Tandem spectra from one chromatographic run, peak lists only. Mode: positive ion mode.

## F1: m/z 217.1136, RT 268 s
Product m/z = 55.0560 83.0515 89.0622 101.0627 111.0472 129.0581 155.0746 173.0858 199.1024 217.1130
rel. int. = 3596 4990 2030 2373 9468 1647 9214 10000 1316 9385

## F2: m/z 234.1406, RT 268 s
Product m/z = 55.0560 83.0514 89.0622 101.0625 111.0473 129.0579 155.0746 173.0857 199.1019 217.1131
rel. int. = 784 1340 551 877 3601 396 3350 3718 403 10000

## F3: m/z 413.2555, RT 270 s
Product m/z = 107.0523 113.0262 122.0999 125.0267 153.0227 164.1115 182.1229 247.1876 277.0425 307.2103
rel. int. = 2197 976 7739 912 936 1301 10000 1774 1958 8008

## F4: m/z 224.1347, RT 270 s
Product m/z = 58.0670 60.0827 79.0564 91.0567 93.0725 113.9670 119.0524 121.0681 165.0592 224.1344
rel. int. = 1455 905 2500 1556 6250 505 883 2627 3730 10000

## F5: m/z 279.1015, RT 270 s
Product m/z = 57.0717 81.0720 93.8591 97.0676 149.0276 173.0563 201.0518 205.0931 219.0633 279.1013
rel. int. = 325 183 163 163 6641 471 2893 213 4260 10000

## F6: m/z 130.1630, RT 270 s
Product m/z = 57.0716 71.9314 74.0257 74.0986 84.0831 85.0671 87.0065 88.1146 89.9424 130.1628
rel. int. = 920 272 1183 1338 439 308 1337 5376 384 10000

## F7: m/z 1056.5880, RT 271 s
Product m/z = 70.0671 72.0828 86.0988 102.0578 127.0902 155.0858 256.1360 284.1318 397.2188 843.4681
rel. int. = 10000 2161 2106 1167 2786 6274 850 4336 805 762

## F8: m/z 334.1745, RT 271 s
Product m/z = 97.0677 107.0523 133.0684 145.0688 159.0850 161.0643 187.0807 205.0910 263.1135 281.1248
rel. int. = 1169 6353 5688 2747 1301 1292 1809 1517 1570 10000

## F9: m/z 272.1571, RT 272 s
Product m/z = 81.0721 109.0676 111.0472 121.1044 123.1202 139.1158 167.1113 209.1231 255.1297 272.1576
rel. int. = 916 1058 10000 1118 1412 1077 3992 1613 5078 736

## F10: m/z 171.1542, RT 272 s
Product m/z = 55.0561 72.0464 83.0879 89.0734 89.9424 111.0836 125.0996 130.9704 148.9813 171.1540
rel. int. = 2119 9644 3772 8340 1248 2590 1514 1406 1768 10000

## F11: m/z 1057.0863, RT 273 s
Product m/z = 70.0671 72.0828 86.0988 102.0578 127.0901 155.0858 186.1289 256.1360 284.1318 397.2186
rel. int. = 10000 2290 2218 1254 2532 6060 754 981 4844 995

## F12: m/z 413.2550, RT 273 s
Product m/z = 83.0878 107.0522 122.0999 164.1117 182.1228 206.0874 247.1877 289.1989 307.2100 413.2550
rel. int. = 771 2837 7412 1045 10000 634 2013 635 7876 2229

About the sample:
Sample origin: Mus musculus
Acquired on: Q Exactive
Project: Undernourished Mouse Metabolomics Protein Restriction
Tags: mouse fecal metabolome, undernourished mice
